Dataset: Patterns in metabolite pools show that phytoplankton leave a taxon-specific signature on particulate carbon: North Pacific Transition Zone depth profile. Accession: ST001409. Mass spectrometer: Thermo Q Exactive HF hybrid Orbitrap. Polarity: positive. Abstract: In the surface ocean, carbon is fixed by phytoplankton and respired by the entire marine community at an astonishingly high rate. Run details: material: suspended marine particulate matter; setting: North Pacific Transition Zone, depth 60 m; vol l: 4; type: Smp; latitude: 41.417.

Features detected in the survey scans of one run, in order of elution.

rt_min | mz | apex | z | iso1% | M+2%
17.60 | 167.061 | 6.0e4 | - | - | -
17.62 | 142.048 | 3.5e4 | - | - | -
17.62 | 211.096 | 3.5e4 | - | - | -
17.62 | 139.028 | 3.2e4 | - | - | -
17.63 | 120.102 | 3.6e4 | - | - | -
17.66 | 580.905 | 3.6e4 | - | - | -
17.69 | 126.066 | 2.7e5 | - | - | -
17.71 | 99.056 | 2.1e5 | - | - | -
17.72 | 132.102 | 2.8e5 | - | - | -
17.72 | 128.118 | 3.7e4 | - | - | -
17.78 | 517.178 | 6.3e4 | - | - | -
17.78 | 142.048 | 3.5e4 | - | - | -
17.78 | 227.502 | 3.5e4 | - | - | -
17.78 | 401.247 | 3.2e4 | - | - | -
17.81 | 132.138 | 9.1e4 | - | - | -
17.81 | 111.039 | 3.7e4 | - | - | -
17.84 | 111.056 | 2.3e5 | - | - | -
17.84 | 238.115 | 8.2e4 | - | - | -
17.86 | 113.091 | 5.0e4 | - | - | -
17.89 | 130.098 | 5.5e4 | - | - | -
17.98 | 126.077 | 3.9e4 | - | - | -
17.98 | 213.094 | 3.2e4 | - | - | -
18.01 | 101.071 | 2.3e5 | - | - | -
18.01 | 138.103 | 3.7e4 | - | - | -
18.01 | 227.501 | 3.5e4 | - | - | -
18.01 | 72.045 | 3.5e4 | - | - | -
18.01 | 167.050 | 3.4e4 | - | - | -
18.03 | 64.016 | 2.4e5 | - | - | -
18.07 | 223.096 | 3.5e4 | - | - | -
18.13 | 147.076 | 3.7e4 | - | - | -
18.15 | 126.066 | 2.5e5 | - | - | -
18.16 | 165.064 | 1.8e5 | - | - | -
18.16 | 474.965 | 4.5e4 | - | - | -
18.18 | 213.094 | 4.2e4 | - | - | -
18.19 | 142.048 | 4.0e4 | - | - | -
18.19 | 63.058 | 3.2e4 | - | - | -
18.21 | 167.050 | 3.2e4 | - | - | -
18.28 | 181.051 | 5.2e4 | - | - | -
18.30 | 104.071 | 2.6e5 | - | - | -
18.36 | 227.505 | 3.2e4 | - | - | -
18.38 | 454.960 | 3.2e4 | - | - | -
18.39 | 416.978 | 3.5e4 | - | - | -
18.41 | 181.048 | 4.4e4 | - | - | -
18.45 | 456.884 | 3.3e4 | - | - | -
18.51 | 221.897 | 6.7e4 | - | - | -
18.51 | 142.071 | 3.8e4 | - | - | -
18.53 | 132.102 | 2.8e5 | - | - | -
18.53 | 444.867 | 6.7e4 | - | - | -
18.53 | 111.039 | 3.7e4 | - | - | -
18.54 | 111.056 | 2.3e5 | - | - | -
18.59 | 104.071 | 2.9e5 | - | - | -
18.60 | 115.060 | 5.1e4 | - | - | -
18.66 | 181.048 | 4.5e4 | - | - | -
18.69 | 99.056 | 1.9e5 | - | - | -
18.71 | 106.038 | 4.3e4 | - | - | -
18.72 | 442.869 | 7.4e4 | - | - | -
18.72 | 139.050 | 3.7e4 | - | - | -
18.74 | 183.036 | 5.1e4 | - | - | -
18.77 | 120.091 | 4.1e4 | - | - | -
18.77 | 91.095 | 3.3e4 | - | - | -
18.79 | 164.611 | 3.3e4 | - | - | -
18.80 | 219.899 | 7.1e4 | - | - | -
18.80 | 354.940 | 6.1e4 | - | - | -
18.83 | 578.907 | 3.6e4 | - | - | -
18.86 | 183.036 | 4.3e4 | - | - | -
18.89 | 227.502 | 3.5e4 | - | - | -
18.91 | 270.279 | 3.7e4 | - | - | -
18.91 | 97.065 | 3.3e4 | - | - | -
18.91 | 88.051 | 3.2e4 | - | - | -
18.91 | 105.034 | 3.2e4 | - | - | -
18.94 | 126.077 | 3.2e4 | - | - | -
18.97 | 115.060 | 4.3e4 | - | - | -
18.97 | 384.221 | 3.3e4 | - | - | -
18.98 | 126.066 | 2.4e5 | - | - | -
19.01 | 99.092 | 3.3e4 | - | - | -
19.03 | 401.247 | 3.3e4 | - | - | -
19.06 | 187.127 | 3.4e4 | - | - | -
19.07 | 217.107 | 4.4e4 | - | - | -
19.07 | 209.070 | 3.7e4 | - | - | -
19.09 | 101.071 | 2.0e5 | - | - | -
19.10 | 108.081 | 3.2e4 | - | - | -
19.12 | 213.094 | 3.8e4 | - | - | -
19.12 | 227.501 | 3.6e4 | - | - | -
19.19 | 353.207 | 3.5e4 | - | - | -
19.21 | 155.107 | 3.5e4 | - | - | -
19.25 | 126.066 | 2.3e5 | - | - | -
19.29 | 60.056 | 2.8e5 | - | - | -
19.32 | 115.059 | 6.0e4 | - | - | -
19.32 | 139.028 | 3.7e4 | - | - | -
19.32 | 96.056 | 3.2e4 | - | - | -
19.35 | 178.083 | 5.5e4 | - | - | -
19.35 | 126.077 | 3.5e4 | - | - | -
19.41 | 142.048 | 4.0e4 | - | - | -
19.42 | 274.959 | 3.3e4 | - | - | -
19.44 | 344.929 | 4.0e4 | - | - | -
19.47 | 257.933 | 2.1e5 | - | - | -
19.47 | 165.064 | 1.9e5 | - | - | -
19.47 | 193.062 | 7.6e4 | - | - | -
19.47 | 164.611 | 3.6e4 | - | - | -
19.47 | 223.021 | 3.3e4 | - | - | -
19.47 | 440.996 | 3.2e4 | - | - | -
19.47 | 650.884 | 3.2e4 | - | - | -
19.48 | 324.846 | 5.8e4 | - | - | -
19.48 | 322.847 | 5.1e4 | - | - | -
19.48 | 170.118 | 3.9e4 | - | - | -
19.48 | 163.526 | 3.5e4 | - | - | -
19.48 | 122.689 | 3.3e4 | - | - | -
19.54 | 105.043 | 7.8e4 | - | - | -
19.57 | 138.027 | 2.1e5 | - | - | -
19.57 | 523.896 | 3.8e4 | - | - | -
19.57 | 326.844 | 3.4e4 | - | - | -
19.59 | 209.070 | 3.6e4 | - | - | -
19.59 | 111.039 | 3.5e4 | - | - | -
19.59 | 120.982 | 3.4e4 | - | - | -
19.65 | 64.016 | 2.5e5 | - | - | -
19.68 | 227.504 | 3.2e4 | - | - | -
19.69 | 149.060 | 7.1e4 | - | - | -
19.69 | 183.035 | 4.1e4 | - | - | -
19.71 | 733.853 | 3.2e4 | - | - | -
19.74 | 157.979 | 3.1e4 | - | - | -
19.75 | 181.048 | 4.2e4 | - | - | -
19.75 | 141.091 | 3.4e4 | - | - | -
19.75 | 211.096 | 3.4e4 | - | - | -
19.77 | 105.954 | 1.1e5 | - | - | -
19.77 | 500.949 | 5.3e4 | 1 | 46 | -
19.80 | 97.065 | 3.4e4 | - | - | -
19.80 | 142.071 | 3.2e4 | - | - | -
19.82 | 504.913 | 3.2e4 | - | - | -
19.83 | 126.077 | 3.2e4 | - | - | -
19.88 | 153.091 | 4.0e4 | - | - | -
19.97 | 187.999 | 3.6e4 | - | - | -
19.97 | 142.098 | 3.1e4 | - | - | -
20.00 | 115.060 | 5.8e4 | - | - | -
20.00 | 181.048 | 3.9e4 | - | - | -
20.01 | 98.060 | 3.4e4 | - | - | -
20.03 | 157.028 | 8.6e4 | - | - | -
20.04 | 122.060 | 4.7e4 | - | - | -
20.04 | 650.883 | 3.3e4 | - | - | -
20.09 | 817.821 | 3.4e4 | - | - | -
20.10 | 119.069 | 3.8e4 | - | - | -
20.13 | 627.911 | 3.5e4 | - | - | -
20.13 | 128.071 | 3.4e4 | - | - | -
20.13 | 270.279 | 3.2e4 | - | - | -
20.15 | 195.088 | 3.6e4 | - | - | -
20.19 | 456.959 | 3.4e4 | - | - | -
20.21 | 480.940 | 3.3e4 | - | - | -
20.24 | 353.981 | 3.3e4 | - | - | -
20.27 | 183.035 | 5.0e4 | - | - | -
20.27 | 415.981 | 4.8e4 | - | - | -
20.32 | 312.910 | 4.5e4 | - | - | -
20.32 | 327.001 | 3.2e4 | - | - | -
20.33 | 165.064 | 1.9e5 | - | - | -
20.33 | 85.051 | 6.6e4 | - | - | -
20.38 | 239.985 | 6.4e4 | - | - | -
20.39 | 499.951 | 5.6e4 | - | - | -
20.41 | 104.071 | 2.8e5 | - | - | -
20.41 | 113.060 | 3.6e4 | - | - | -
20.42 | 163.033 | 1.0e5 | - | - | -
20.42 | 181.048 | 4.3e4 | - | - | -
20.45 | 101.985 | 4.1e4 | - | - | -
20.47 | 138.027 | 2.0e5 | - | - | -
20.48 | 64.016 | 2.5e5 | - | - | -
20.48 | 180.054 | 3.9e4 | - | - | -
20.48 | 91.095 | 3.1e4 | - | - | -
20.51 | 150.102 | 3.8e4 | - | - | -
20.57 | 151.097 | 3.1e4 | - | - | -
20.59 | 120.982 | 3.2e4 | - | - | -
20.60 | 167.050 | 3.6e4 | - | - | -
20.62 | 132.138 | 1.0e5 | - | - | -
20.62 | 115.060 | 4.2e4 | - | - | -
20.62 | 227.501 | 3.7e4 | - | - | -
20.63 | 326.844 | 3.3e4 | - | - | -
20.65 | 237.987 | 1.3e5 | - | - | -
20.66 | 394.007 | 5.5e4 | - | - | -
20.66 | 124.004 | 4.5e4 | - | - | -
20.66 | 135.066 | 3.8e4 | - | - | -
20.68 | 181.051 | 4.3e4 | - | - | -
20.68 | 350.017 | 3.9e4 | - | - | -
20.68 | 139.028 | 3.2e4 | - | - | -
20.71 | 111.039 | 4.2e4 | - | - | -
20.71 | 270.279 | 3.4e4 | - | - | -
20.73 | 158.027 | 5.5e4 | - | - | -
20.73 | 213.094 | 3.2e4 | - | - | -
20.74 | 74.061 | 1.7e5 | - | - | -
20.76 | 181.048 | 3.5e4 | - | - | -
20.80 | 115.060 | 4.7e4 | - | - | -
20.82 | 227.503 | 3.3e4 | - | - | -
20.83 | 173.992 | 3.6e4 | - | - | -
20.83 | 72.045 | 3.3e4 | - | - | -
20.86 | 84.012 | 1.3e5 | - | - | -
20.91 | 238.988 | 5.6e4 | - | - | -
20.97 | 64.016 | 2.3e5 | - | - | -
20.98 | 95.050 | 5.5e4 | - | - | -
20.98 | 626.909 | 4.5e4 | - | - | -
20.98 | 712.879 | 4.4e4 | - | - | -
21.00 | 115.060 | 3.8e4 | - | - | -
21.01 | 223.096 | 4.5e4 | - | - | -
21.03 | 605.893 | 3.6e4 | - | - | -
21.04 | 142.048 | 5.1e4 | - | - | -
21.06 | 128.071 | 3.4e4 | - | - | -
